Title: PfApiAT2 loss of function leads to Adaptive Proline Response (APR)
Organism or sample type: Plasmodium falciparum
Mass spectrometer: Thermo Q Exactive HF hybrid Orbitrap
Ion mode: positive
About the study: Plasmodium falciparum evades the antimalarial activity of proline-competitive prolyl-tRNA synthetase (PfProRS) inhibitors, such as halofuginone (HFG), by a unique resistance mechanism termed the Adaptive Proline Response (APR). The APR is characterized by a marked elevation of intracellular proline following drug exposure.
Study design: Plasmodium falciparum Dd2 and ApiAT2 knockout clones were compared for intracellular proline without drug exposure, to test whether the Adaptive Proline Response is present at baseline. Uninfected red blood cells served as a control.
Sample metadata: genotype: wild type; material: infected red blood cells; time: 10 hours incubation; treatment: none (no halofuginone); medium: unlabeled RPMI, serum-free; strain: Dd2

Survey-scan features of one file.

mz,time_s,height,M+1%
86.838,398,3.1e5,-
798.597,398,1.3e6,54
87.621,399,1.1e6,-
140.143,399,8.1e5,11
87.734,399,2.3e6,-
102.128,399,8.1e5,13
742.573,399,2.0e6,47
740.557,399,3.5e5,37
768.551,400,4.3e5,59
102.128,400,8.5e5,12
87.398,400,1.5e6,-
426.357,401,2.5e6,30
87.175,401,2.3e6,-
87.733,401,1.1e6,-
87.286,401,1.0e6,-
87.846,401,8.1e5,-
87.173,401,6.4e5,-
197.152,401,4.8e5,-
196.648,401,3.3e5,-
730.572,401,2.2e6,47
728.557,401,4.2e5,-
84.731,401,5.4e5,-
84.283,402,4.3e5,-
84.284,402,1.6e6,-
84.618,402,1.4e6,-
86.065,402,5.6e5,-
770.567,402,8.7e5,47
716.556,402,5.9e5,52
84.618,403,2.2e6,-
84.731,404,1.3e6,-
190.395,404,3.7e5,-
168.906,404,3.0e5,-
169.017,404,2.8e5,-
190.144,404,7.6e5,-
184.073,405,2.5e6,-
414.357,405,3.5e5,-
81.615,405,3.5e5,-
424.342,405,2.9e5,-
81.393,405,1.7e6,-
84.731,405,8.1e5,-
82.951,406,8.4e5,-
84.060,406,4.6e5,-
83.062,406,2.9e5,-
81.393,406,2.5e6,-
81.729,406,1.9e6,-
81.505,406,9.8e5,-
747.607,406,7.7e5,18
81.392,406,7.3e5,-
80.060,406,3.7e5,-
81.169,406,3.1e5,-
81.616,407,1.7e6,-
81.840,407,4.4e5,-
183.640,407,2.8e5,-
754.533,407,1.6e6,46
718.572,407,6.2e5,53
769.553,407,3.3e5,64
742.535,408,9.7e5,49
80.060,408,6.3e5,-
72.081,408,5.5e5,-
80.172,408,2.7e5,-
78.503,408,1.2e6,-
791.596,408,2.7e5,-
752.517,408,2.7e5,63
128.131,408,1.0e6,-
793.615,409,6.2e5,52
78.503,409,1.9e6,-
692.521,409,1.7e6,40
101.071,409,1.2e6,-
616.175,409,9.4e5,45
765.583,409,8.0e5,49
78.614,409,7.4e5,-
78.502,409,7.0e5,-
774.561,409,6.9e5,-
393.308,409,6.2e5,21
164.092,409,5.8e5,-
798.562,409,5.1e5,60
726.503,409,4.1e5,50
213.087,409,3.2e5,-
398.326,409,2.7e5,36
692.556,409,2.9e5,44
184.169,409,2.7e5,-
371.326,410,1.9e6,22
83.060,410,4.6e5,-
72.081,410,5.7e5,-
214.079,410,3.1e5,-
173.130,410,2.1e6,-
430.374,410,5.4e5,-
186.214,410,3.1e5,-
144.982,411,9.4e5,-
778.593,411,6.4e5,54
210.050,411,4.9e5,10
386.326,411,4.6e5,23
678.505,411,1.8e6,37
776.577,411,7.6e5,40
186.218,411,5.4e5,-
173.130,412,2.5e6,-
127.125,412,1.6e6,-
218.100,412,9.1e5,12
284.331,412,2.3e6,-
172.956,412,1.5e6,-
301.284,412,1.3e6,16
130.050,412,1.0e6,6
131.930,412,9.2e5,-
118.086,412,5.8e5,-
104.107,412,5.6e5,-
223.988,412,4.5e5,-
184.986,412,4.4e5,-
137.046,412,4.3e5,-
288.289,412,4.2e5,21
163.053,412,4.0e5,-
174.953,412,3.8e5,-
213.983,412,3.3e5,-
138.995,412,3.2e5,-
157.110,412,3.0e5,13
133.927,412,2.7e5,-
159.969,413,1.1e6,-
186.213,413,3.3e5,-
372.310,413,5.0e5,23
564.358,413,4.6e5,29
139.131,414,2.1e6,-
159.030,414,3.3e5,-
201.123,414,2.7e5,-
87.055,414,4.7e5,-
186.213,414,3.8e5,-
116.107,414,2.9e5,-
121.101,415,2.9e5,-
186.230,415,2.8e5,-
186.218,415,6.3e5,-
188.228,416,3.9e5,-
129.139,416,1.4e6,-
131.162,416,4.3e5,-
83.060,416,9.4e5,7
231.170,416,4.8e5,12
121.101,416,3.5e5,-
144.982,417,1.0e6,-
102.128,417,6.0e5,-
230.140,417,4.2e5,17
165.054,417,1.4e6,10
136.075,417,8.5e5,8
226.045,417,5.4e5,11
402.343,418,3.7e5,24
72.081,418,6.7e5,8
204.226,418,4.6e5,7
112.112,418,3.5e5,-
186.215,419,4.1e5,-
186.230,419,3.0e5,-
129.139,419,1.6e6,9
365.277,419,1.1e6,20
72.081,419,7.4e5,7
240.232,420,4.6e5,22
285.334,420,4.1e5,-
214.081,420,3.0e5,-
292.132,420,1.9e6,14
202.216,420,1.4e6,-
144.982,421,1.1e6,-
224.011,422,3.5e5,-
86.096,422,4.2e5,-
90.519,422,2.8e5,-
246.090,423,8.0e5,-
90.091,423,5.4e5,-
86.096,423,9.1e5,-
150.127,423,3.6e5,12
90.408,424,1.1e6,-
90.519,424,5.5e5,-
90.407,424,5.0e5,-
678.468,424,1.6e6,-
83.060,424,6.0e5,-
90.184,424,5.3e5,-
184.073,424,1.3e6,6
398.340,424,3.4e5,-
90.296,424,2.8e5,-
147.076,425,1.6e6,-
694.463,425,4.0e5,38
163.133,425,1.0e6,-
799.667,425,9.9e5,-
679.472,425,6.4e5,22
90.184,425,5.5e5,-
700.451,425,4.3e5,39
608.384,426,2.7e5,-
787.665,426,1.5e6,42
165.113,426,1.2e6,-
133.105,426,8.8e5,-
186.218,426,6.9e5,-
144.982,427,8.7e5,-
176.066,427,1.2e6,8
676.453,427,7.0e5,42
783.635,427,7.0e5,50
124.087,428,7.7e5,-
192.159,428,1.0e6,10
83.060,429,6.6e5,-
124.087,429,9.3e5,-
186.213,429,3.4e5,-
733.620,430,1.5e6,41
144.982,430,1.4e6,-
757.620,430,8.9e5,48
83.060,430,6.6e5,-
146.980,430,6.4e5,5
759.635,430,5.1e5,-
664.454,430,3.0e5,-
141.958,430,1.7e6,4
182.985,430,1.4e6,6
159.969,430,6.3e5,-
86.096,430,1.2e6,-
118.123,430,4.6e5,8
144.982,431,1.2e6,-
147.076,431,8.1e5,-
755.602,431,2.6e5,-
651.441,431,1.2e6,23
666.433,431,7.7e5,-
150.058,432,1.5e6,6
186.218,432,6.0e5,-
133.032,432,5.0e5,-
667.436,432,3.3e5,34
292.132,432,2.6e5,-
147.076,432,2.3e6,-
137.046,432,7.3e5,-
118.086,432,6.2e5,-
102.128,432,5.0e5,-
164.091,432,4.8e5,-
122.081,432,4.4e5,-
247.166,432,3.8e5,-
83.060,433,6.1e5,-
114.092,433,2.6e5,-
90.977,433,4.0e5,-
214.081,433,2.9e5,-
75.100,434,1.4e6,-
672.420,434,5.3e5,-
72.081,434,3.8e5,-
706.590,434,1.8e6,27
176.066,434,8.2e5,-
753.585,434,7.0e5,50
751.570,434,6.7e5,47
141.958,435,1.4e6,-
144.982,435,1.2e6,-
159.969,435,6.1e5,-
728.571,435,4.8e5,-
72.081,435,3.6e5,-
730.592,435,1.5e6,-
182.985,435,1.4e6,-
231.116,435,5.2e5,-
717.589,436,1.2e6,43
83.060,436,5.4e5,-
260.124,436,4.7e5,-
739.571,436,3.3e5,40
278.116,436,3.2e5,15
78.173,436,1.4e6,-
78.172,436,6.3e5,-
78.285,436,8.0e5,-
741.529,436,4.0e5,62
78.284,436,3.3e5,-
78.173,437,2.2e6,-
726.057,437,6.1e5,21
78.174,438,2.5e6,-
184.073,438,2.3e6,6
78.285,438,1.0e6,-
80.616,438,6.2e5,-
636.422,438,3.4e5,-
104.107,438,1.0e6,-
343.285,438,9.7e5,48
80.616,439,7.2e5,-
677.557,439,3.5e5,-
80.615,439,2.7e5,-
689.557,439,2.2e6,42
104.107,439,1.7e6,7
80.728,439,2.9e5,-
442.260,440,2.9e5,56
723.539,440,2.3e6,43
675.541,440,7.3e5,44
791.527,440,7.5e5,49
711.539,441,2.6e6,38
779.526,441,9.0e5,38
123.092,441,6.8e5,-
158.957,441,4.1e5,-
158.957,442,8.4e5,-
765.510,442,7.8e5,49
296.942,442,3.0e5,-
185.115,442,1.3e6,14
132.003,442,7.2e5,-
737.858,442,4.3e5,-
304.058,442,3.1e5,-
226.939,442,2.7e6,-
697.524,442,2.5e6,37
635.878,442,1.8e6,-
432.917,442,1.3e6,-
226.960,442,1.3e6,-
160.968,442,9.0e5,-
500.905,442,8.1e5,-
158.972,442,4.9e5,-
772.853,442,4.6e5,-
158.974,442,3.0e5,-
232.115,443,2.3e6,9
159.967,443,2.2e6,-
226.930,443,3.4e5,-
771.350,443,9.7e5,-
499.904,443,2.0e6,-
737.357,443,6.8e5,-
704.866,443,5.1e5,-
668.869,443,1.2e6,-
703.363,443,6.6e5,-
636.879,443,6.2e5,-
70.540,443,5.8e5,-
277.098,443,5.1e5,-
92.981,443,4.8e5,-
85.649,443,4.2e5,-
238.067,443,3.3e5,-
736.856,444,2.8e6,-
567.891,444,1.6e6,51
78.095,444,4.5e5,-
703.865,444,1.5e6,-
771.852,444,1.4e6,-
430.901,444,6.2e5,-
93.203,444,3.9e5,-
91.980,444,1.1e6,-
226.966,446,8.5e5,-
188.089,446,6.8e5,-
226.933,446,5.6e5,-
226.942,446,2.2e6,-
90.979,446,9.5e5,-
203.223,446,8.0e5,-
124.073,446,3.1e5,-
226.969,446,2.8e5,-
90.978,447,1.7e6,-
90.980,447,8.6e5,-
90.980,447,4.8e5,-
129.139,447,3.7e5,-
74.096,447,1.4e6,-
130.159,448,1.4e6,-
72.081,449,5.5e5,-
146.165,450,2.3e6,-
142.948,450,1.1e6,-
83.060,450,7.1e5,-
102.091,450,7.0e5,-
283.126,451,1.2e6,13
118.086,451,1.1e6,-
327.090,451,4.1e5,15
202.180,451,3.2e5,-
261.144,451,2.0e6,12
305.108,451,5.2e5,-
114.128,451,3.7e5,-
395.077,451,3.3e5,-
83.060,451,7.9e5,-
104.107,451,3.7e5,-
145.108,451,3.2e5,-
72.081,452,2.7e6,-
80.131,452,1.4e6,-
332.121,452,3.4e5,19
458.861,452,3.2e5,-
526.849,452,3.0e5,-
254.899,452,1.6e6,-
322.886,452,1.4e6,-
83.060,452,7.4e5,7
310.139,452,5.6e5,-
151.084,452,4.3e5,-
436.879,452,3.4e5,-
186.213,452,3.2e5,-
255.095,452,3.1e5,-
368.891,452,2.7e5,-
300.904,453,9.9e5,-
269.110,453,9.4e5,11
390.873,453,4.5e5,-
291.092,453,4.5e5,15
186.230,453,2.8e5,-
233.113,453,7.4e5,11
306.074,453,1.7e6,10
298.024,453,1.4e6,11
216.984,453,4.0e5,-
173.021,453,3.3e5,-
247.128,453,1.8e6,11
229.154,453,9.7e5,15
118.123,453,9.0e5,7
195.003,453,3.7e5,-
377.148,453,2.7e5,-
352.875,454,4.0e5,-
374.857,454,5.4e5,-
141.066,454,2.7e5,-
284.888,454,1.9e6,-
124.938,454,1.3e6,-
157.097,454,3.6e5,-
508.376,454,3.0e5,-
349.054,455,1.4e6,14
146.980,455,7.0e5,-
306.870,455,6.4e5,-
393.017,455,5.9e5,11
137.046,455,1.3e6,7
244.896,455,5.0e5,-
426.829,455,2.8e5,-
371.035,456,1.4e6,12
183.975,456,4.2e5,-
382.865,456,1.8e6,-
132.102,456,4.7e5,-
186.215,456,3.6e5,-
87.044,456,1.5e6,-
90.977,457,2.5e6,-
86.060,457,1.4e6,-
147.076,457,6.6e5,7
404.847,457,5.7e5,-
502.824,457,5.4e5,-
285.334,457,3.4e5,-
150.112,457,6.3e5,9
199.180,457,5.4e5,12
